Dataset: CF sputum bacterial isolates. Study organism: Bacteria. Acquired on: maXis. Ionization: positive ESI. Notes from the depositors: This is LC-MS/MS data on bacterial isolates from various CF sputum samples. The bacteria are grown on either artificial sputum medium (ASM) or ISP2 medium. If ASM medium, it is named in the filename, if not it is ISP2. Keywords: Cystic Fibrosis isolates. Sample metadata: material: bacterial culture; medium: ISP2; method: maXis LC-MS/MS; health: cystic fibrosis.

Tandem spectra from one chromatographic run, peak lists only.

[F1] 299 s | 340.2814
103.888|12%, 120.007|13%, 183.170|15%, 185.060|6%, 196.000|11%, 201.113|10%, 218.157|11%, 219.010|14%, 227.095|11%, 237.140|16%, 240.227|43%, 262.081|10%, 280.765|12%, 303.091|11%, 310.082|14%, 312.895|14%, 320.931|7%, 322.201|9%, 340.281|100%

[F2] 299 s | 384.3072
122.094|10%, 149.126|7%, 208.979|7%, 219.933|8%, 247.155|9%, 254.173|9%, 278.838|9%, 300.285|10%, 317.193|6%, 322.098|4%, 331.137|8%, 341.223|6%, 349.196|2%, 351.170|8%, 355.212|11%, 369.183|5%, 377.258|6%, 384.304|100%

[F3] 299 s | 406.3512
114.080|17%, 146.143|12%, 175.065|14%, 182.987|16%, 184.916|23%, 213.243|16%, 240.260|19%, 242.916|10%, 250.935|14%, 256.259|20%, 274.262|12%, 300.230|22%, 300.282|94%, 300.892|9%, 301.288|38%, 302.852|18%, 313.318|17%, 315.046|6%, 333.218|12%, 340.276|15%, 341.355|12%, 344.074|10%, 344.140|11%, 344.312|100%, 345.313|33%, 359.133|14%, 360.836|12%, 406.346|45%

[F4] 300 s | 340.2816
117.087|6%, 125.089|10%, 145.829|8%, 150.134|8%, 151.082|6%, 151.831|6%, 165.156|9%, 179.084|9%, 186.916|10%, 240.226|36%, 252.223|6%, 255.790|6%, 264.859|12%, 267.709|4%, 295.105|9%, 295.177|10%, 302.738|7%, 316.832|9%, 317.253|9%, 338.217|8%, 340.281|100%

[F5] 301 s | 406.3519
102.079|16%, 120.962|15%, 123.072|21%, 123.116|21%, 125.020|19%, 132.094|17%, 146.117|21%, 159.107|18%, 163.089|15%, 187.144|15%, 242.923|14%, 256.268|17%, 274.269|16%, 300.285|100%, 301.290|12%, 316.910|9%, 318.300|18%, 325.898|23%, 329.713|16%, 340.291|15%, 341.286|14%, 344.310|43%, 344.691|11%, 345.316|33%, 363.039|17%, 365.941|18%, 393.170|12%, 406.346|43%

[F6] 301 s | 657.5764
109.099|16%, 195.021|7%, 213.153|12%, 225.142|16%, 241.108|16%, 244.261|18%, 245.070|16%, 296.248|7%, 300.910|13%, 304.951|9%, 339.928|12%, 340.279|100%, 340.823|10%, 341.279|30%, 341.827|9%, 378.918|14%, 385.312|11%, 393.158|13%, 420.666|10%, 422.880|7%, 423.027|9%, 437.184|13%, 438.174|8%, 439.199|11%, 460.901|11%, 518.403|9%, 569.191|10%, 581.254|8%

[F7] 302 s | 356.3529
55.033|22%, 106.077|42%, 111.001|25%, 128.039|17%, 130.059|16%, 147.115|10%, 171.107|23%, 189.076|18%, 191.101|13%, 194.102|19%, 200.955|24%, 220.066|16%, 252.264|20%, 266.977|22%, 279.952|21%, 294.320|14%, 309.036|17%, 330.081|18%, 336.313|15%, 340.353|21%, 341.191|20%, 341.356|19%, 354.328|38%, 356.350|100%

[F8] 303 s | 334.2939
67.927|30%, 107.076|28%, 118.086|20%, 121.071|11%, 122.074|27%, 124.111|29%, 132.098|22%, 158.941|13%, 160.916|24%, 162.109|44%, 173.086|28%, 175.102|26%, 225.124|13%, 233.019|39%, 242.240|100%, 243.256|26%, 250.151|24%, 270.270|31%, 271.268|29%, 271.295|29%, 282.973|11%, 284.290|51%, 286.272|51%, 287.273|19%, 309.085|22%, 314.354|31%, 332.312|21%, 334.293|29%

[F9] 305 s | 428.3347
91.117|18%, 97.006|20%, 105.062|15%, 115.047|19%, 119.079|47%, 135.074|15%, 158.855|16%, 167.965|14%, 183.148|18%, 184.103|19%, 208.091|18%, 226.936|12%, 234.933|20%, 251.238|18%, 297.938|17%, 310.854|5%, 313.216|14%, 318.921|12%, 338.886|12%, 339.245|16%, 364.371|19%, 370.288|14%, 373.746|5%, 376.231|14%, 380.329|21%, 384.172|15%, 406.428|24%, 428.330|100%

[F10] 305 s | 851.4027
147.001|5%, 185.051|4%, 185.788|3%, 288.924|4%, 304.003|5%, 336.028|4%, 428.343|5%, 429.200|4%, 436.464|4%, 437.191|100%, 437.259|6%, 437.899|4%, 438.191|23%, 438.794|5%, 439.202|14%, 440.204|4%, 440.509|4%, 455.192|4%, 567.080|5%, 577.527|6%, 642.701|4%, 644.923|4%, 694.884|5%, 696.731|4%, 763.866|4%, 768.856|6%, 776.138|4%, 786.047|4%

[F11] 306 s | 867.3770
207.065|5%, 384.340|8%, 400.160|9%, 427.985|5%, 437.171|5%, 437.203|12%, 438.191|6%, 449.116|8%, 450.137|6%, 451.260|5%, 453.165|100%, 453.698|7%, 453.867|5%, 454.058|5%, 454.169|31%, 454.211|7%, 455.127|7%, 455.170|13%, 456.165|7%, 457.171|5%, 634.177|7%, 668.703|8%, 682.703|7%, 692.705|5%, 696.790|6%, 706.761|7%, 718.669|6%, 757.589|8%

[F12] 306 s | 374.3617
88.064|28%, 97.986|22%, 98.979|32%, 146.045|21%, 161.083|33%, 166.116|12%, 215.223|23%, 226.152|28%, 255.056|33%, 256.264|32%, 287.199|19%, 296.933|27%, 301.891|5%, 312.324|100%, 313.328|21%, 314.210|27%, 314.827|16%, 315.095|21%, 317.200|34%, 317.356|14%, 342.228|33%, 345.267|8%, 358.354|27%, 372.340|20%, 374.360|85%

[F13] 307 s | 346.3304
71.903|9%, 102.083|24%, 105.068|7%, 118.065|8%, 127.028|10%, 132.096|10%, 146.110|7%, 150.105|8%, 152.103|9%, 189.161|8%, 201.082|7%, 212.129|8%, 217.987|8%, 230.050|8%, 230.929|7%, 239.253|10%, 240.267|7%, 252.167|11%, 279.770|7%, 284.062|9%, 284.291|100%, 285.293|38%, 286.303|9%, 328.322|14%, 329.319|7%, 331.026|8%, 344.215|8%, 346.327|28%

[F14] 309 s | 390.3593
88.070|17%, 106.076|17%, 129.067|14%, 132.096|15%, 134.060|16%, 146.117|16%, 149.017|13%, 150.017|17%, 163.107|11%, 170.089|17%, 225.049|19%, 237.107|19%, 240.097|15%, 255.065|13%, 258.221|14%, 266.285|17%, 267.289|15%, 277.909|20%, 284.291|35%, 285.283|12%, 294.067|13%, 302.891|16%, 319.138|12%, 328.321|100%, 329.325|14%, 329.395|16%, 353.160|20%, 379.112|13%

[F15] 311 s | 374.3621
102.081|25%, 125.974|18%, 183.811|24%, 197.101|5%, 253.083|14%, 274.193|15%, 274.249|15%, 286.303|6%, 312.321|100%, 312.361|11%, 312.385|14%, 313.279|25%, 313.324|48%, 331.213|21%, 336.320|16%, 349.230|8%, 354.339|21%, 357.356|16%, 374.367|34%

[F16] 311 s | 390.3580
132.093|25%, 146.112|43%, 149.021|24%, 160.825|27%, 182.049|19%, 185.127|25%, 194.146|21%, 211.066|18%, 240.263|24%, 241.270|19%, 243.087|19%, 243.165|18%, 266.278|36%, 270.274|23%, 275.962|26%, 284.291|39%, 284.343|27%, 286.289|18%, 290.991|19%, 299.062|20%, 302.298|23%, 303.060|24%, 328.316|100%, 329.325|57%, 331.327|35%, 339.117|25%, 345.145|22%, 390.359|63%

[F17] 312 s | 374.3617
88.068|9%, 96.048|9%, 179.982|10%, 183.989|14%, 201.921|11%, 217.925|16%, 226.251|9%, 283.100|11%, 310.132|6%, 310.314|7%, 310.907|8%, 312.321|100%, 313.324|12%, 314.315|9%, 316.910|3%, 326.128|7%, 330.330|10%, 331.213|6%, 351.920|5%, 354.328|8%, 356.347|12%, 357.100|8%, 374.364|32%

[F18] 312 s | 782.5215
129.982|13%, 152.835|15%, 226.946|18%, 267.029|14%, 267.107|19%, 276.269|21%, 288.911|17%, 367.297|22%, 368.313|100%, 369.314|51%, 370.322|17%, 371.128|13%, 424.916|22%, 437.190|18%, 438.186|15%, 439.220|17%, 441.909|14%, 443.115|15%, 456.979|14%, 528.960|16%, 545.231|20%, 549.033|15%, 552.816|16%, 604.212|16%, 625.981|16%, 632.764|14%, 650.954|20%, 667.664|17%

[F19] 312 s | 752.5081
134.120|15%, 135.000|12%, 229.118|17%, 281.115|12%, 284.159|15%, 302.060|11%, 311.275|11%, 326.404|11%, 340.276|15%, 341.293|12%, 368.858|11%, 369.328|11%, 407.741|16%, 435.816|13%, 437.191|100%, 438.193|35%, 439.197|34%, 446.173|11%, 451.211|12%, 453.166|30%, 454.165|22%, 455.313|12%, 547.831|11%, 574.806|11%, 602.765|16%, 644.756|11%, 700.159|11%, 700.633|13%

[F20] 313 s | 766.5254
161.017|12%, 176.064|16%, 244.964|11%, 288.907|13%, 305.176|11%, 306.701|16%, 350.224|9%, 354.300|14%, 362.925|11%, 402.156|19%, 436.772|15%, 436.963|11%, 437.191|100%, 438.196|57%, 439.198|19%, 444.863|13%, 479.206|14%, 492.829|12%, 557.828|14%, 579.839|9%, 599.117|12%, 606.762|16%, 610.881|9%, 660.798|13%, 675.765|12%, 683.056|13%, 720.772|10%, 750.994|12%

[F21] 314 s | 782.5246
181.019|13%, 270.136|10%, 276.732|13%, 283.907|19%, 294.210|10%, 365.195|14%, 368.310|100%, 369.317|41%, 384.110|12%, 387.239|10%, 437.194|34%, 438.196|16%, 451.201|11%, 453.164|23%, 458.239|9%, 506.817|13%, 525.165|9%, 549.113|11%, 560.213|14%, 576.787|15%, 616.312|14%, 637.020|12%, 643.832|10%, 663.337|10%, 694.145|11%, 694.260|11%, 700.702|14%, 753.083|10%

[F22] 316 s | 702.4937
226.000|14%, 226.947|14%, 244.000|9%, 263.074|12%, 264.331|10%, 273.805|16%, 279.054|9%, 286.259|14%, 287.014|12%, 287.314|13%, 288.286|100%, 289.009|9%, 289.285|30%, 289.314|18%, 310.265|20%, 352.178|8%, 409.153|10%, 413.057|17%, 414.263|14%, 418.990|11%, 421.155|12%, 437.238|11%, 503.223|12%, 538.493|8%, 585.747|11%, 590.766|10%, 652.799|10%, 700.365|11%

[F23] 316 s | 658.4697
116.071|13%, 128.950|8%, 135.039|9%, 154.149|9%, 161.068|8%, 173.083|8%, 191.103|8%, 244.259|100%, 245.262|40%, 246.270|11%, 288.925|8%, 299.245|7%, 313.273|9%, 314.266|7%, 315.371|8%, 324.280|8%, 325.280|9%, 343.075|8%, 362.263|8%, 385.074|7%, 394.892|8%, 413.903|8%, 437.195|26%, 438.197|15%, 485.586|11%, 505.086|9%, 526.808|8%, 641.190|9%

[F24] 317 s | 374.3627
102.085|9%, 126.960|11%, 129.085|12%, 137.007|13%, 155.104|16%, 164.135|10%, 165.018|10%, 170.078|15%, 195.023|8%, 223.090|9%, 234.863|12%, 248.095|10%, 269.088|9%, 269.287|12%, 270.276|22%, 271.118|11%, 284.287|11%, 311.300|11%, 312.323|100%, 313.326|20%, 314.023|14%, 314.291|9%, 340.280|10%, 347.311|11%, 356.270|14%, 356.352|26%, 357.210|14%, 374.358|36%

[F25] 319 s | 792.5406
226.946|9%, 239.891|8%, 314.083|9%, 337.222|5%, 376.259|7%, 382.342|12%, 397.244|10%, 418.872|10%, 422.349|12%, 431.830|11%, 435.845|8%, 437.193|100%, 438.186|30%, 438.216|15%, 439.204|23%, 453.164|8%, 453.198|9%, 456.312|5%, 488.897|11%, 495.191|10%, 524.842|5%, 534.816|8%, 664.163|11%, 706.206|9%, 712.778|7%, 770.358|8%, 772.093|10%, 790.578|9%

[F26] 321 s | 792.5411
107.959|16%, 177.111|14%, 227.948|10%, 327.927|10%, 331.185|11%, 335.664|10%, 375.356|14%, 376.185|11%, 378.183|12%, 379.232|10%, 422.283|18%, 437.194|100%, 438.193|21%, 439.196|9%, 482.334|10%, 518.897|11%, 523.248|10%, 564.720|11%, 578.849|17%, 599.074|12%, 600.199|14%, 605.539|11%, 607.965|10%, 652.825|11%, 652.937|9%, 691.841|11%, 700.334|10%, 717.076|10%

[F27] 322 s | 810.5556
338.232|26%, 396.016|30%, 396.343|100%, 397.181|19%, 397.362|23%, 398.344|19%, 421.233|15%, 424.765|13%, 426.341|15%, 437.193|51%, 438.190|28%, 439.196|15%, 453.173|12%, 454.163|21%, 471.175|22%, 495.151|22%, 498.206|23%, 534.867|24%, 544.044|27%, 598.811|15%, 603.265|14%, 619.379|22%, 646.825|20%, 661.895|17%, 677.386|17%, 693.580|15%, 728.791|18%, 728.888|20%

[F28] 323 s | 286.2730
98.014|18%, 100.068|72%, 104.059|20%, 107.078|18%, 118.080|20%, 132.955|33%, 148.903|22%, 165.863|23%, 174.899|25%, 176.004|27%, 222.941|20%, 230.116|16%, 238.245|24%, 242.248|19%, 244.196|17%, 255.915|18%, 261.113|19%, 268.261|100%, 269.264|23%, 270.062|22%, 284.307|19%

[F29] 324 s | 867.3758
371.695|3%, 453.167|100%, 454.168|44%, 455.165|16%, 456.175|3%

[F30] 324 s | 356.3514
99.106|17%, 131.050|18%, 154.928|14%, 158.958|12%, 218.166|17%, 223.218|16%, 226.206|16%, 250.216|21%, 295.310|11%, 312.322|17%, 313.195|17%, 338.343|41%, 338.905|15%, 339.345|7%, 340.342|9%, 340.658|2%, 341.231|17%, 353.186|19%, 354.294|16%, 354.333|42%, 356.351|100%
